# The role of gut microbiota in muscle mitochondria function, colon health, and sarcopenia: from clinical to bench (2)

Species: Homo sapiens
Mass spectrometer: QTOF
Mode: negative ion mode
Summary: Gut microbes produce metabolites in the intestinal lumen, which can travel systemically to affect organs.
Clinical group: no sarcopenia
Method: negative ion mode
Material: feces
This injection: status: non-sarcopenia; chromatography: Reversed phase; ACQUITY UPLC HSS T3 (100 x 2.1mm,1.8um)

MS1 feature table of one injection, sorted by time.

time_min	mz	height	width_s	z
5.89	520.326	1.1e3	3	-
5.89	773.386	5.8e2	2	-
5.89	569.313	5.7e2	5	-
5.89	401.087	4.5e2	2	-
5.89	363.941	3.3e2	8	-
5.89	981.015	3.1e2	20	-
5.90	377.199	7.0e2	10	-
5.92	605.295	4.9e2	3	-
5.92	218.876	3.8e2	5	-
5.92	143.991	2.3e2	3	-
5.93	222.831	5.6e2	84	-
5.94	316.134	8.4e2	20	-
5.94	252.002	3.6e2	5	-
5.94	138.019	2.9e2	10	-
5.94	567.299	2.8e2	2	-
5.95	269.136	3.3e2	5	-
5.96	301.201	1.2e3	4	-
5.96	603.280	7.0e2	3	-
5.96	429.195	3.0e2	3	-
5.97	463.304	4.2e2	3	-
5.97	685.360	8.5e2	4	1
5.97	197.930	3.3e2	10	-
5.97	143.991	3.1e2	4	-
5.97	520.908	2.8e2	7	-
5.98	188.137	7.8e2	27	-
5.99	255.159	3.5e2	14	-
5.99	581.276	2.9e2	3	-
5.99	119.037	2.7e2	6	-
6.01	299.112	3.7e2	5	-
6.01	393.194	1.0e3	8	-
6.01	253.827	3.6e2	11	-
6.04	167.144	4.9e2	5	-
6.04	241.793	2.6e2	2	-
6.05	251.126	6.9e2	4	-
6.06	211.133	9.3e2	3	-
6.06	354.009	4.8e2	2	-
6.06	391.981	4.0e2	2	-
6.06	103.977	3.4e2	9	-
6.06	272.111	2.5e2	3	-
6.07	331.139	3.8e2	2	-
6.08	311.998	4.6e2	26	-
6.09	117.020	5.6e2	167	-
6.09	110.984	2.8e2	11	-
6.11	495.331	8.0e2	3	-
6.11	269.137	3.3e2	5	-
6.11	281.248	2.9e2	5	-
6.11	324.217	1.1e3	3	-
6.11	443.256	4.5e2	3	-
6.11	279.233	3.6e2	4	-
6.12	407.279	1.2e3	4	-
6.12	187.096	4.9e2	3	-
6.12	371.189	4.1e2	2	-
6.12	373.168	3.7e2	6	-
6.13	397.168	6.4e2	5	-
6.15	421.058	8.6e2	5	-
6.15	315.127	6.7e2	18	-
6.15	198.808	3.3e2	3	-
6.16	391.179	3.4e2	11	-
6.16	227.128	3.3e2	3	-
6.16	981.014	2.6e2	7	-
6.16	551.303	3.2e2	3	-
6.17	485.183	2.3e2	2	-
6.18	943.487	5.0e2	3	-
6.19	569.208	8.7e2	5	-
6.19	965.468	7.4e2	3	1
6.19	591.190	7.2e2	6	-
6.19	529.199	6.6e2	6	-
6.19	572.185	6.2e2	6	-
6.19	467.210	4.5e2	25	-
6.19	489.238	3.3e2	6	-
6.20	635.179	3.2e2	4	-
6.20	211.000	2.9e2	4	-
6.21	194.956	3.3e2	6	-
6.22	299.185	4.9e2	2	-
6.22	129.092	4.5e2	5	-
6.22	103.977	3.1e2	4	-
6.23	249.015	9.0e2	4	-
6.23	159.045	4.0e2	3	-
6.23	527.266	3.7e2	11	-
6.24	204.030	3.7e2	3	-
6.24	158.847	3.1e2	6	-
6.25	569.314	4.4e2	8	-
6.25	78.960	3.5e2	5	-
6.25	197.929	2.7e2	3	-
6.26	481.961	1.1e3	3	-
6.26	483.959	6.7e2	3	-
6.26	515.267	5.5e2	3	-
6.26	371.188	5.0e2	3	-
6.26	521.933	4.7e2	3	-
6.26	253.827	3.8e2	14	-
6.26	311.093	3.6e2	2	-
6.26	243.160	3.6e2	10	-
6.26	551.302	3.3e2	5	-
6.27	328.022	1.1e3	5	-
6.27	248.097	8.5e2	3	-
6.27	467.910	6.6e2	5	-
6.28	406.040	1.3e3	6	-
6.28	505.883	5.3e2	4	-
6.28	503.886	4.5e2	5	-
6.28	469.907	4.3e2	3	-
6.29	270.974	3.5e2	9	-
6.29	254.948	3.1e2	10	-
6.30	457.038	6.6e2	5	-
6.31	427.178	1.2e3	4	-
6.31	472.120	3.2e2	5	-
6.32	257.175	3.9e2	9	-
6.32	881.448	3.4e2	2	-
6.32	279.233	2.9e2	4	-
6.32	499.916	2.9e2	7	-
6.33	415.214	7.6e2	5	-
6.33	287.092	4.8e2	3	-
6.33	173.013	3.4e2	11	-
6.33	281.248	2.9e2	7	-
6.34	194.956	3.2e2	6	-
6.34	255.159	3.0e2	9	-
6.34	206.975	2.5e2	3	-
6.35	511.272	2.9e2	3	-
6.36	366.173	1.1e3	9	-
6.37	773.422	1.1e3	3	1
6.37	1029.523	7.5e2	3	1
6.37	587.286	4.0e2	12	-
6.37	145.864	3.3e2	4	-
6.37	182.930	3.2e2	7	-
6.38	141.128	8.9e2	40	-
6.38	391.178	6.2e2	9	-
6.39	373.168	1.2e3	9	-
6.39	329.232	3.6e2	5	-
6.41	327.217	6.1e2	3	-
6.41	572.185	1.0e3	4	-
6.41	569.209	8.3e2	5	-
6.41	158.847	2.9e2	6	-
6.42	965.469	8.5e2	3	-
6.42	943.489	7.6e2	3	-
6.42	591.190	5.9e2	7	-
6.43	179.841	3.0e2	12	-
6.44	529.197	2.9e2	3	-
6.45	527.267	4.1e2	4	-
6.45	110.984	3.6e2	23	-
6.45	173.012	3.4e2	2	-
6.45	114.934	3.3e2	10	-
6.46	380.189	4.8e2	3	-
6.46	364.937	3.4e2	6	-
6.46	219.797	3.0e2	5	-
6.47	652.324	3.8e2	4	-
6.47	243.790	2.7e2	2	-
6.48	737.409	9.8e2	3	1
6.48	439.034	2.9e2	3	-
6.48	158.939	2.4e2	7	-
6.49	589.329	5.0e2	5	-
6.49	835.375	4.4e2	2	-
6.50	520.908	3.8e2	18	-
6.50	489.236	3.2e2	2	-
6.50	257.175	2.9e2	10	-
6.51	415.214	4.2e2	3	-
6.51	509.216	3.6e2	2	-
6.51	329.232	3.6e2	13	-
6.51	483.250	2.9e2	3	-
6.52	241.181	4.3e2	4	-
6.53	565.283	7.5e2	5	-
6.53	199.902	3.3e2	4	-
6.55	424.005	7.8e2	10	-
6.55	217.850	3.7e2	27	-
6.55	768.860	2.3e2	3	-
6.55	385.131	1.3e3	5	1
6.55	211.000	3.3e2	20	-
6.55	467.276	3.2e2	10	-
6.56	197.118	7.4e2	3	-
6.58	327.217	6.8e2	3	-
6.58	401.302	3.8e2	2	-
6.58	499.917	3.3e2	4	-
6.58	279.233	3.2e2	16	-
6.58	187.133	2.6e2	4	-
6.59	981.014	3.1e2	5	-
6.59	399.148	2.9e2	7	-
6.60	369.173	4.6e2	6	-
6.62	364.937	4.0e2	13	-
6.62	189.860	3.3e2	6	-
6.63	485.219	3.3e2	2	-
6.64	200.903	2.8e2	4	-
6.64	218.006	2.7e2	10	-
6.65	569.314	3.6e2	3	-
6.65	589.301	5.4e2	5	-
6.65	257.175	2.8e2	6	-
6.65	179.841	2.7e2	7	-
6.66	253.827	3.1e2	10	-
6.68	473.302	1.0e3	3	-
6.68	225.026	8.2e2	3	-
6.68	520.327	6.2e2	3	-
6.68	123.009	4.8e2	12	-
6.68	200.137	3.0e2	6	-
6.69	500.321	5.5e2	3	-
6.69	482.038	3.7e2	4	-
6.70	407.279	9.1e2	3	-
6.70	467.210	1.1e3	4	1
6.70	551.303	7.0e2	9	-
6.70	587.285	4.1e2	6	-
6.70	158.939	2.9e2	7	-
6.70	283.154	2.8e2	4	-
6.71	220.846	4.2e2	16	-
6.71	153.868	3.6e2	10	-
